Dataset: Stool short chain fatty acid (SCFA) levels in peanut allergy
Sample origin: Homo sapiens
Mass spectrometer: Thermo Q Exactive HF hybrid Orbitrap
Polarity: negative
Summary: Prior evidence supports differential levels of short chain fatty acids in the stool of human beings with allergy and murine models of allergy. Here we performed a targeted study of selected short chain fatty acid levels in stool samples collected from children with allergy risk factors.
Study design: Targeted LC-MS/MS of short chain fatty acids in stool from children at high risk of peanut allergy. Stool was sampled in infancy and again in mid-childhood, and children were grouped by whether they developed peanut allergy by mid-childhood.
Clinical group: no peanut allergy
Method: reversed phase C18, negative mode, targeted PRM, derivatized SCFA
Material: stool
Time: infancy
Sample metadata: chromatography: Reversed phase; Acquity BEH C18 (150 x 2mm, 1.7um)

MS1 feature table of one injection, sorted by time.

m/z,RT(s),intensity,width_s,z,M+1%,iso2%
285.0012,647,7.7e3,10,-,-,-
345.0386,647,7.5e3,7,-,-,-
236.9992,647,6.9e3,5,-,-,-
166.9262,647,8.7e3,14,-,-,-
393.0203,647,8.0e3,2,-,-,-
442.8949,648,9.9e3,3,-,-,-
241.9940,648,8.5e3,3,-,-,-
245.0049,648,8.3e3,4,-,-,-
254.9900,648,6.8e3,5,-,-,-
475.0231,648,6.7e3,1,-,-,-
298.8878,648,7.2e3,2,-,-,-
306.9824,648,1.2e4,7,-,-,-
429.0175,648,8.6e3,8,-,-,-
257.0256,648,7.7e3,4,-,-,-
187.0184,648,6.3e3,9,-,-,-
227.0112,648,7.9e3,5,-,-,-
262.9948,648,7.4e3,4,-,-,-
318.8755,648,6.9e3,3,-,-,-
449.1510,649,1.2e4,2,-,-,-
317.8308,649,9.8e3,8,-,-,-
295.0219,649,8.9e3,4,-,-,-
367.0603,649,7.8e3,5,-,-,-
459.0483,649,7.8e3,9,-,-,-
485.0052,649,7.0e3,4,-,-,-
377.2736,649,6.9e3,2,-,-,-
409.0313,649,6.5e3,2,-,-,-
343.0802,649,1.2e4,2,-,-,-
394.9766,649,1.1e4,5,-,-,-
292.0112,649,8.8e3,9,-,-,-
434.9918,649,7.5e3,2,-,-,-
273.9188,649,7.1e3,2,-,-,-
254.8925,649,1.3e4,4,-,-,-
256.8900,649,1.1e4,4,-,-,-
333.9388,649,8.9e3,5,-,-,-
398.9904,649,8.3e3,21,-,-,-
229.8744,649,8.2e3,8,-,-,-
267.9093,649,7.9e3,4,-,-,-
465.0549,649,7.6e3,5,-,-,-
258.9813,649,6.6e3,3,-,-,-
274.0420,650,1.6e4,3,-,-,-
152.9962,650,7.9e3,4,-,-,-
302.8995,650,7.2e3,4,-,-,-
172.8297,650,1.0e4,84,-,-,-
461.0077,650,8.6e3,9,-,-,-
262.8516,650,8.0e3,6,-,-,-
397.0509,650,7.7e3,3,-,-,-
443.0530,650,7.0e3,3,-,-,-
425.0063,650,6.8e3,11,-,-,-
305.1188,650,1.2e4,2,-,-,-
187.1336,650,1.1e4,3,-,-,-
234.9121,650,7.9e3,3,-,-,-
283.0579,650,7.4e3,2,-,-,-
306.9991,650,9.5e3,4,-,-,-
351.1245,651,1.4e4,3,-,-,-
259.9341,651,7.0e3,2,-,-,-
290.9876,651,6.1e3,2,-,-,-
372.9950,651,1.5e4,24,-,-,-
429.0013,651,1.0e4,4,-,-,-
356.2297,651,1.0e4,2,-,-,-
315.0643,651,9.3e3,9,-,-,-
237.0156,651,8.2e3,2,-,-,-
331.0591,651,7.6e3,1,-,-,-
248.9965,651,7.0e3,4,-,-,-
324.9895,651,6.9e3,2,-,-,-
212.9978,651,9.6e3,3,-,-,-
278.1343,652,1.7e4,3,-,-,-
236.1041,652,1.3e4,3,-,-,-
313.0327,652,7.8e3,2,-,-,-
365.0612,652,6.7e3,2,-,-,-
324.1399,652,2.0e4,3,-,-,-
477.0387,652,9.5e3,46,-,-,-
485.0253,652,8.6e3,11,-,-,-
393.0203,652,7.9e3,6,-,-,-
286.9766,652,7.8e3,3,-,-,-
334.9941,652,6.7e3,2,-,-,-
333.9389,652,9.1e3,4,-,-,-
359.0344,652,8.3e3,2,-,-,-
218.8540,652,7.6e3,3,-,-,-
429.0173,653,7.3e3,5,-,-,-
235.8626,653,1.5e4,7,-,-,-
339.0293,653,8.2e3,2,-,-,-
174.9146,653,6.7e3,2,-,-,-
459.0283,653,6.2e3,2,-,-,-
485.0053,653,8.8e3,2,-,-,-
319.0231,653,8.6e3,5,-,-,-
333.0387,653,8.6e3,7,-,-,-
174.9979,653,7.8e3,3,-,-,-
209.9189,653,6.8e3,2,-,-,-
236.9993,653,6.6e3,3,-,-,-
265.1426,654,1.8e4,3,-,-,-
354.9843,654,6.7e3,2,-,-,-
306.9992,654,6.2e3,3,-,-,-
377.2737,654,8.4e3,7,-,-,-
375.0279,654,7.8e3,4,-,-,-
161.9130,654,7.0e3,2,-,-,-
323.0338,654,6.8e3,3,-,-,-
449.0439,654,8.3e3,13,-,-,-
379.0203,654,8.3e3,5,-,-,-
279.0266,654,6.3e3,3,-,-,-
447.1354,655,2.1e4,3,-,-,-
334.9958,655,7.8e3,5,-,-,-
242.8749,655,7.0e3,6,-,-,-
150.9462,655,7.9e3,1,-,-,-
242.1763,655,7.4e3,4,-,-,-
314.9889,655,2.2e4,4,-,-,-
283.0579,655,7.9e3,5,-,-,-
289.0083,655,7.8e3,5,-,-,-
262.8516,655,7.2e3,3,-,-,-
257.0257,655,7.2e3,3,-,-,-
166.0140,655,6.4e3,2,-,-,-
361.0640,656,2.4e4,3,-,-,-
493.0140,656,6.2e3,3,-,-,-
315.0585,656,1.2e4,2,-,-,-
335.0540,656,8.5e3,3,-,-,-
377.0450,656,7.7e3,3,-,-,-
297.0476,656,1.5e4,3,-,-,-
232.9353,656,1.0e4,11,-,-,-
237.0156,656,8.3e3,2,-,-,-
297.0372,656,7.8e3,2,-,-,-
465.0385,656,6.8e3,2,-,-,-
244.0311,656,1.6e4,3,-,-,-
237.9248,656,8.3e3,2,-,-,-
229.9011,656,6.6e3,3,-,-,-
437.0070,656,6.6e3,2,-,-,-
437.2918,657,1.4e4,3,-,-,-
184.8893,657,7.3e3,5,-,-,-
320.0505,657,1.1e4,3,-,-,-
344.9799,657,7.2e3,2,-,-,-
224.9957,657,7.0e3,2,-,-,-
485.0053,657,8.6e3,3,-,-,-
393.0202,657,7.8e3,3,-,-,-
318.8755,657,7.1e3,3,-,-,-
454.2853,657,7.0e3,1,-,-,-
187.8885,657,6.8e3,2,-,-,-
317.8308,658,9.8e3,1,-,-,-
250.1452,658,5.9e3,2,-,-,-
236.9992,659,7.4e3,3,-,-,-
164.9283,659,9.5e3,9,-,-,-
